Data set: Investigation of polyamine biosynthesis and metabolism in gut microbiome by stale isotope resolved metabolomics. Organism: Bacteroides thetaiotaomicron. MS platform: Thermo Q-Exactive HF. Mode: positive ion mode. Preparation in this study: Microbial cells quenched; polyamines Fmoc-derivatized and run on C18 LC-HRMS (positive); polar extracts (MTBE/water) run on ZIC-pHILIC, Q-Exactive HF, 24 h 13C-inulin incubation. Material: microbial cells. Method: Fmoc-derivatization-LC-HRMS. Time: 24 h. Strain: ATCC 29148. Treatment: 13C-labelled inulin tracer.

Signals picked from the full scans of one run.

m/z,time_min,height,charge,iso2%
85.0766,12.47,6.9e6,-,-
337.1546,12.47,2.7e6,-,-
242.2478,12.47,1.2e6,1,-
83.0610,12.48,5.1e6,-,-
115.0868,12.48,1.8e6,-,-
87.0922,12.48,1.7e6,-,-
126.1028,12.48,1.6e6,-,-
128.1184,12.48,1.0e6,-,-
376.3187,12.48,9.8e5,-,-
98.5125,12.49,4.7e6,-,-
228.1959,12.50,4.0e6,1,-
535.2503,12.51,2.6e6,-,-
472.1803,12.52,1.7e6,1,-
245.2264,12.52,1.1e6,1,-
268.2636,12.52,1.1e6,1,-
238.1986,12.52,1.0e6,-,-
263.2370,12.53,5.7e6,1,-
330.2637,12.53,1.5e6,1,19
159.0765,12.53,1.1e6,-,-
85.0766,12.54,4.0e6,-,-
396.2533,12.56,9.0e5,-,-
421.3464,12.57,2.5e6,1,-
434.1388,12.57,1.6e6,1,-
267.2682,12.57,1.0e6,-,-
417.3211,12.58,7.9e6,1,5
265.2526,12.58,7.0e6,1,2
540.5351,12.58,5.8e6,1,-
129.1025,12.58,4.6e6,-,-
455.2770,12.58,4.1e6,1,9
434.3476,12.58,3.4e6,1,-
122.0714,12.59,1.4e6,-,-
247.2421,12.59,1.2e6,1,-
140.0819,12.59,1.0e6,-,-
460.3630,12.59,9.5e5,1,-
283.2633,12.59,8.6e5,1,-
111.0205,12.60,2.7e6,-,-
124.0871,12.62,6.0e6,-,-
118.0865,12.62,2.7e6,-,-
85.0766,12.63,8.0e6,-,-
83.0610,12.63,6.2e6,-,-
